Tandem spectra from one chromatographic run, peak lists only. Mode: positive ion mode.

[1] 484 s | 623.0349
mz = np.array([226.9383,245.9344,269.9409,287.9461,289.9446,290.9230,291.9420,309.9585,329.9541,331.9497,333.9467,351.9596,352.9359,393.9682,413.9731,415.9648,455.9846,457.9906,475.9476,475.9946,477.9875,478.9919,540.0046,541.0124,557.9467,558.0204,559.0178,623.0267])
intensity = np.array([6,6,7,6,13,6,7,7,7,17,6,10,5,28,17,21,16,10,8,19,50,5,100,11,9,33,7,90])

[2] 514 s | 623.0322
mz = np.array([125.9916,200.9489,226.9553,248.9848,269.9390,287.9472,289.9426,290.9293,291.9376,309.9551,331.9551,351.9615,352.9312,353.9564,393.9682,413.9772,415.9735,455.9876,457.9825,476.0000,477.9795,478.9740,539.8995,540.0031,541.0015,558.0132,559.0135,623.0300])
intensity = np.array([12,8,10,9,9,9,8,7,12,10,25,10,7,13,35,27,13,18,12,35,39,15,12,100,23,45,10,100])

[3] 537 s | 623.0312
mz = np.array([125.9973,158.9693,200.9538,216.9213,226.9554,269.9299,274.9362,289.9391,311.2915,311.9487,329.9621,331.9546,340.3549,351.9680,353.9612,373.9612,393.9673,413.9867,415.9720,455.9619,455.9920,457.9872,475.9915,477.9868,540.0047,541.0004,558.0157,623.0283])
intensity = np.array([8,9,9,23,17,9,11,9,9,10,19,18,10,14,9,9,33,22,20,13,23,10,32,44,99,11,32,100])

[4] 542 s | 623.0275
mz = np.array([158.9652,200.9533,216.9205,226.9527,289.9274,290.9328,291.9278,294.9348,309.9473,331.9625,340.3040,340.3517,350.9576,351.9583,353.9615,393.9481,393.9764,413.9730,415.9645,455.9676,455.9945,475.9719,477.9899,478.9728,540.0121,541.0080,558.0117,623.0248])
intensity = np.array([32,17,43,46,15,17,13,13,12,31,13,46,16,16,12,26,32,18,27,25,30,44,55,17,100,24,55,99])

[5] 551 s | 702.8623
mz = np.array([135.0037,158.9649,184.0744,184.8842,216.9255,226.9501,227.9521,228.9614,294.8524,294.9210,362.8389,362.9237])
intensity = np.array([11,33,37,5,13,100,6,4,4,5,5,11])

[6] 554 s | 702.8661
mz = np.array([107.9673,158.9653,184.0765,185.0772,216.9252,226.8790,226.9525,227.9471,234.9492,256.2525,294.8892,362.8441,362.9239,398.9558,430.8296,489.0176])
intensity = np.array([6,36,30,8,9,9,100,5,4,5,6,6,7,4,5,4])

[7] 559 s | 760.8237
mz = np.array([101.0722,158.9713,184.0769,190.9242,190.9658,200.9294,200.9619,202.9822,216.9267,218.9251,226.9482,227.9547,238.1467,253.8644,260.9333,286.9718,352.8753,352.8994,354.8946,362.9266,388.8416,420.8786,422.8769,757.6572,758.6209,758.6820])
intensity = np.array([6,18,7,8,5,7,6,5,26,9,100,5,5,5,5,5,6,6,8,8,5,11,6,5,6,6])

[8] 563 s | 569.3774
mz = np.array([135.0077,158.9200,158.9669,161.9754,200.9498,216.9889,226.9163,226.9454,255.2387,284.2670,284.2952,345.1211,400.9847,457.2493,458.2646,569.3801])
intensity = np.array([6,9,100,6,5,5,11,78,7,7,13,5,9,14,7,35])

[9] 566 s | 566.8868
mz = np.array([158.9654,158.9938,162.0496,184.8551,217.1960,226.9504,248.9273,294.9347,311.2981,312.3314,525.3762])
intensity = np.array([58,7,5,5,6,100,4,6,6,7,6])

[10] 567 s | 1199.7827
mz = np.array([158.9637,200.9576,216.9241,226.9518,422.8827,430.9165,466.8250,488.8633,498.9050,556.8548,1197.7242,1199.7805])
intensity = np.array([4,3,6,11,3,3,3,4,4,3,3,100])

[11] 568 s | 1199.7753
mz = np.array([158.9646,216.9290,226.9509,227.9620,243.9445,270.9761,294.9364,352.8936,422.8743,556.8807,586.7433,601.5289,692.8184,724.8107,778.2160,929.6644,1056.7634,1197.7365,1199.7751])
intensity = np.array([8,6,5,5,8,4,10,5,5,4,5,4,7,6,5,5,4,6,100])

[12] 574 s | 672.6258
mz = np.array([110.0531,158.9718,175.1254,176.0537,176.0813,200.9546,216.9229,217.0830,226.9189,226.9459,270.9707,291.1815,336.9090,669.6128,672.6243])
intensity = np.array([5,8,5,8,5,27,8,5,5,7,8,5,5,8,100])

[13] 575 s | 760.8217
mz = np.array([132.9821,158.9655,162.0559,200.9530,216.9219,217.9270,218.9158,226.8925,226.9525,260.9446,282.8771,284.8934,294.9295,350.7669,352.8534,352.8944,353.9298,354.8889,362.9215,420.8895,422.8718,423.8935,430.9092,564.9017])
intensity = np.array([5,23,5,23,56,5,23,6,100,5,6,8,8,5,6,20,5,5,5,10,7,6,6,6])

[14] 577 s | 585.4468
mz = np.array([133.9786,135.0048,158.9718,175.0103,176.0759,177.0158,184.8797,216.9160,226.9483,238.9291,244.0470,244.9776,270.9738,529.3887,530.3958,538.2621,585.4483])
intensity = np.array([4,8,8,5,6,6,4,9,15,4,4,5,4,9,7,3,100])

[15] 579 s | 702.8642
mz = np.array([158.9645,184.0741,200.9220,200.9483,216.9200,226.8939,226.9507,294.9291,319.2333,326.8952,335.2155,362.8956,362.9308])
intensity = np.array([38,4,5,11,4,4,100,6,10,4,5,9,12])

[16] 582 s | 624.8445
mz = np.array([158.9659,216.9173,218.9196,226.9487,311.3044,340.3487,393.9657,415.9636,478.0022,539.9974,540.9649,558.0243,621.8766,622.0276,623.0283])
intensity = np.array([19,31,6,24,4,9,7,4,9,19,4,9,7,100,21])

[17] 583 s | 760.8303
mz = np.array([123.0317,135.0063,158.9549,178.0726,200.9566,216.9228,218.9238,226.9496,228.9431,248.8807,276.8760,294.9499,352.8973,353.9086,362.9315,386.9897,419.2401,420.8744,430.9330,515.4304,757.6013,757.6667,758.6559])
intensity = np.array([6,5,9,5,20,52,21,100,5,6,5,9,26,5,10,5,5,8,5,5,6,7,6])

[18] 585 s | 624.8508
mz = np.array([135.0079,158.9628,216.9241,218.9238,226.9546,340.3571,393.9557,394.9781,455.9971,477.9638,477.9864,478.0262,540.0137,622.0336,623.0303])
intensity = np.array([4,7,31,9,35,5,4,4,6,5,6,4,13,100,13])

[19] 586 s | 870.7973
mz = np.array([134.0266,148.9441,158.9633,200.9548,206.8929,216.9275,226.9516,259.0803,268.9521,269.9875,270.9770,336.9253,341.1674,362.9252,392.8935,394.8636,430.9086,460.8560])
intensity = np.array([6,5,7,15,5,6,100,5,5,5,15,11,9,19,6,6,12,5])

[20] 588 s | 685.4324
mz = np.array([685.4322])
intensity = np.array([100])

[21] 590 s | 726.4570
mz = np.array([685.4317,686.4352,687.4396])
intensity = np.array([100,47,11])

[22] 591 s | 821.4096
mz = np.array([112.0915,157.1404,158.9629,163.0298,176.0731,216.9089,216.9313,226.9480,270.9826,294.9487,685.2568,685.4307,686.2999,686.4374,687.4355])
intensity = np.array([4,5,5,4,6,6,4,19,7,5,7,100,4,53,12])

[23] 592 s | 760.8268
mz = np.array([101.0679,135.0035,158.9609,200.9535,216.8646,216.9177,217.9272,218.9212,226.9512,270.9836,294.9391,295.9565,352.8728,354.8917,362.9305,420.8662,422.8728,430.9076,490.8586,636.5225,689.5302,729.6144])
intensity = np.array([8,10,17,15,9,39,12,9,100,7,10,7,12,10,6,9,10,9,6,5,7,6])

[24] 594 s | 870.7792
mz = np.array([135.0105,158.9640,174.9617,200.9577,206.1397,226.9518,256.9694,270.9763,273.9787,294.9382,306.8915,336.9208,362.9242,394.8876,430.8979,464.9172,476.9136,528.8681,613.4758,616.4672,868.6788,868.7399])
intensity = np.array([9,18,5,7,6,100,5,13,6,16,6,5,27,6,12,6,5,7,7,5,6,5])

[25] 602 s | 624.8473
mz = np.array([158.9625,200.9514,216.9201,218.9246,226.9511,311.2927,336.9280,340.3479,478.0016,540.0082,541.0046,621.9118,622.0273,623.0326])
intensity = np.array([15,4,20,7,34,9,5,5,5,16,5,8,100,22])

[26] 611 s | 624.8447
mz = np.array([158.9657,162.0553,216.9197,218.9009,226.9526,287.9454,353.9587,354.9539,362.9241,393.9768,415.9771,475.9966,477.0061,477.9806,540.0022,558.0307,621.8456,621.8940,621.9389,622.0175,622.9357,623.0369])
intensity = np.array([20,6,27,5,35,4,8,5,5,8,4,9,5,11,21,8,4,8,8,100,5,31])

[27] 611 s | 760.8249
mz = np.array([158.9600,162.0554,200.9588,216.9209,218.8893,218.9158,226.9091,226.9493,227.9565,270.9554,284.9079,285.0070,286.9273,336.9285,352.8860,353.8929,406.9626,420.8671,507.4182,567.8815,757.5967,757.6868,758.5456,758.6777])
intensity = np.array([21,8,13,44,7,11,9,100,8,7,11,6,6,7,11,5,6,7,6,6,6,5,5,7])

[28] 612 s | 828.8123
mz = np.array([135.0037,158.9585,200.9517,216.9240,218.9214,226.9502,227.9520,288.9252,294.9487,317.2336,334.2003,352.9005,354.8831,362.9019,419.1841,420.8869,422.8684,430.9130,447.9058,826.6839])
intensity = np.array([7,7,6,28,14,100,6,6,6,5,5,18,9,6,5,9,9,7,6,9])

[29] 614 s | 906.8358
mz = np.array([158.9650,226.8833,226.9524,227.9561,292.9659,294.9326,362.9254,430.9029,498.9101,566.9106])
intensity = np.array([11,4,100,7,4,10,31,23,7,4])

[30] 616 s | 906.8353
mz = np.array([158.9646,200.9421,226.9516,294.9330,298.0210,299.0773,362.8585,362.9251,430.7998,430.9089,431.9070,432.9033,450.8178,467.9732,485.1916,498.9113])
intensity = np.array([23,7,100,12,5,5,8,41,5,32,5,5,4,4,4,8])

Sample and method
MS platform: maXis
Sample: method: positive mode LC-MS/MS, maXis; run type: blank
Data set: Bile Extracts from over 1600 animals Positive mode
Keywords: Bile Acids, Animals, Bile Salts
Accession: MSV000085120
